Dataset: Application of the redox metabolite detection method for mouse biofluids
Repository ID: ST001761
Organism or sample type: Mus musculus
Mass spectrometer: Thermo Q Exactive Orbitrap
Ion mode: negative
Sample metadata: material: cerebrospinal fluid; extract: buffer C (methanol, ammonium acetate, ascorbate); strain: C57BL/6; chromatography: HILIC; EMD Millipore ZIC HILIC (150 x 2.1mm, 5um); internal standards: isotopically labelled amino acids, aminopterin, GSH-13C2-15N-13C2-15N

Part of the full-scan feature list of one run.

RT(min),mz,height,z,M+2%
11.97,206.031,1.7e4,-,-
12.01,380.048,6.4e4,1,-
12.01,351.058,3.5e4,-,-
12.01,258.882,3.1e4,-,-
12.04,188.020,7.3e4,-,-
12.04,231.000,3.4e4,-,-
12.04,305.063,3.4e4,-,-
12.04,125.097,2.4e4,-,-
12.04,280.873,1.8e4,-,-
12.04,246.977,1.8e4,-,-
12.04,173.118,1.8e4,-,-
12.08,212.989,2.9e4,-,-
12.08,163.077,2.1e4,-,-
12.12,96.977,7.9e4,-,-
12.12,213.002,3.7e4,-,-
12.12,252.982,2.1e4,-,-
12.12,130.015,1.9e4,-,-
12.12,127.051,1.7e4,-,-
12.15,88.988,1.5e5,-,-
12.15,158.944,3.0e4,-,-
12.15,134.047,2.7e4,-,-
12.15,142.999,2.7e4,-,-
12.15,130.999,1.9e4,-,-
12.19,197.007,6.2e4,-,-
12.19,175.032,4.5e4,-,-
12.19,203.020,4.2e4,-,-
12.19,157.014,3.8e4,-,-
12.19,169.124,3.5e4,-,-
12.22,175.015,3.5e4,-,-
12.22,357.065,2.7e4,-,-
12.22,247.010,2.7e4,-,-
12.22,174.017,2.7e4,-,-
12.22,74.025,2.4e4,-,-
12.22,72.993,2.3e4,-,-
12.22,382.063,2.3e4,-,-
12.22,152.044,1.9e4,-,-
12.26,96.977,8.0e4,-,-
12.26,265.148,7.2e4,1,-
12.26,268.991,2.5e4,-,-
12.26,265.164,2.1e4,-,-
12.26,240.059,2.1e4,-,-
12.26,212.075,1.8e4,-,-
12.26,315.058,1.7e4,-,-
12.28,251.016,3.1e4,-,-
12.30,225.186,2.0e4,-,-
12.32,432.126,3.2e4,-,-
12.33,175.033,3.6e4,-,-
12.33,179.989,2.9e4,-,-
12.33,194.991,2.7e4,-,-
12.33,105.056,2.5e4,-,-
12.33,221.118,2.2e4,-,-
12.33,105.936,1.9e4,-,-
12.33,130.087,1.8e4,-,-
12.33,94.038,1.8e4,-,-
12.33,190.919,1.8e4,-,-
12.37,85.030,1.5e5,-,-
12.37,134.047,2.8e4,-,-
12.37,152.989,2.2e4,-,-
12.37,138.942,2.1e4,-,-
12.37,367.052,2.1e4,-,-
12.37,154.999,2.1e4,-,-
12.37,132.868,2.0e4,-,-
12.37,186.115,1.8e4,-,-
12.37,129.039,1.7e4,-,-
12.41,224.083,4.1e4,-,-
12.41,234.984,3.8e4,-,-
12.41,111.020,3.0e4,-,-
12.41,94.030,1.7e4,-,-
12.44,220.936,3.1e4,-,-
12.44,152.981,2.9e4,-,-
12.44,163.113,2.7e4,-,-
12.44,141.056,2.6e4,-,-
12.44,97.030,2.2e4,-,-
12.44,157.051,2.1e4,-,-
12.44,173.118,2.1e4,-,-
12.44,118.999,2.1e4,-,-
12.44,163.077,2.0e4,-,-
12.44,109.029,1.7e4,-,-
12.48,201.113,2.8e4,-,-
12.52,298.047,4.2e4,-,-
12.52,173.958,3.6e4,-,-
12.52,235.121,3.5e4,-,-
12.52,144.976,2.9e4,-,-
12.52,149.061,2.3e4,-,-
12.52,158.976,2.2e4,-,-
12.52,90.028,2.2e4,-,-
12.52,167.038,1.9e4,-,-
12.52,166.066,1.7e4,-,-
12.55,145.087,1.9e4,-,-
12.55,253.145,1.8e4,-,-
12.57,244.929,2.5e4,-,-
12.59,297.153,3.1e4,-,-
12.59,351.057,2.1e4,-,-
12.59,225.186,1.7e4,-,-
12.63,220.147,3.7e4,-,-
12.63,178.957,3.5e4,-,-
12.63,197.958,1.8e4,-,-
12.63,146.018,1.8e4,-,-
12.63,247.170,1.7e4,-,-
12.66,138.965,5.6e4,-,-
12.66,157.014,3.3e4,-,-
12.66,125.061,2.3e4,-,-
12.66,123.009,2.0e4,-,-
12.66,123.045,1.9e4,-,-
12.70,134.047,2.4e4,-,-
12.70,98.967,1.8e4,-,-
12.70,278.905,1.8e4,-,-
12.74,99.009,1.4e5,-,-
12.74,367.052,5.3e4,-,-
12.74,197.007,4.2e4,-,-
12.74,278.999,3.7e4,-,-
12.74,326.188,2.7e4,-,-
12.74,174.017,2.3e4,-,-
12.74,103.004,2.3e4,-,-
12.74,203.020,2.1e4,-,-
12.74,123.902,1.9e4,-,-
12.74,340.204,1.8e4,-,-
12.74,206.031,1.8e4,-,-
12.74,112.012,1.8e4,-,-
12.81,117.056,2.8e4,-,-
12.81,238.870,2.4e4,-,-
12.81,240.871,2.2e4,-,-
12.81,286.923,2.0e4,-,-
12.81,168.949,2.0e4,-,-
12.81,130.015,1.8e4,-,-
12.85,221.182,3.5e4,-,-
12.88,349.042,1.0e5,1,-
12.88,169.087,4.8e4,-,-
12.88,183.139,1.8e4,-,-
12.88,133.014,1.7e4,-,-
12.88,139.077,1.7e4,-,-
12.92,347.026,3.1e4,-,-
12.92,224.916,2.8e4,-,-
12.92,141.019,2.3e4,-,-
12.92,145.087,2.1e4,-,-
12.92,158.976,1.9e4,-,-
12.92,336.899,1.9e4,-,-
12.92,112.004,1.7e4,-,-
12.97,345.058,4.9e4,-,-
12.99,166.054,8.6e4,-,-
13.03,96.977,9.2e4,-,-
13.03,372.067,2.2e4,-,-
13.10,122.968,1.4e5,-,-
13.10,138.942,2.3e4,-,-
13.10,262.153,2.2e4,-,-
13.10,336.899,1.9e4,-,-
13.14,134.047,3.1e4,-,-
13.14,207.139,2.2e4,-,-
13.14,197.155,1.9e4,-,-
13.14,190.919,1.7e4,-,-
13.17,151.040,1.6e5,-,-
13.17,154.947,1.0e5,-,-
13.17,232.925,4.5e4,-,-
13.17,312.914,3.2e4,-,-
13.17,394.965,2.3e4,-,-
13.17,288.887,2.3e4,-,-
13.21,157.051,2.2e4,-,-
13.21,111.028,1.7e4,-,-
13.25,244.906,5.3e4,-,-
13.25,158.944,2.1e4,-,-
13.25,296.883,1.9e4,-,-
13.25,362.855,1.9e4,-,-
13.25,166.066,1.8e4,-,-
13.27,400.868,2.2e4,-,-
13.32,220.936,3.8e4,-,-
13.32,194.940,3.0e4,-,-
13.32,135.945,2.0e4,-,-
13.36,223.134,2.5e4,-,-
13.36,213.143,2.1e4,-,-
13.36,212.075,2.0e4,-,-
13.36,130.051,1.9e4,-,-
13.39,166.051,1.9e4,-,-
13.39,213.150,1.7e4,-,-
13.43,122.968,1.4e5,-,-
13.43,394.966,3.8e4,-,-
13.43,276.932,3.1e4,-,-
13.43,153.092,2.7e4,-,-
13.43,97.030,2.1e4,-,-
13.43,74.025,1.7e4,-,-
13.47,346.061,2.4e4,-,-
13.47,434.844,1.8e4,-,-
13.47,130.087,1.8e4,-,-
13.47,392.864,1.7e4,-,-
13.50,96.977,7.8e4,-,-
13.50,136.033,2.3e4,-,-
13.50,142.981,2.1e4,-,-
13.50,367.040,2.0e4,-,-
13.50,225.186,1.9e4,-,-
13.50,127.015,1.8e4,-,-
13.54,345.058,1.3e5,-,-
13.54,289.020,3.8e4,-,-
13.58,233.191,2.3e4,-,-
13.58,332.897,2.1e4,-,-
13.61,144.030,2.3e4,-,-
13.61,125.097,2.2e4,-,-
13.61,135.945,2.1e4,-,-
13.61,150.938,2.1e4,-,-
13.61,141.019,1.9e4,-,-
13.61,139.077,1.8e4,-,-
13.61,105.936,1.8e4,-,-
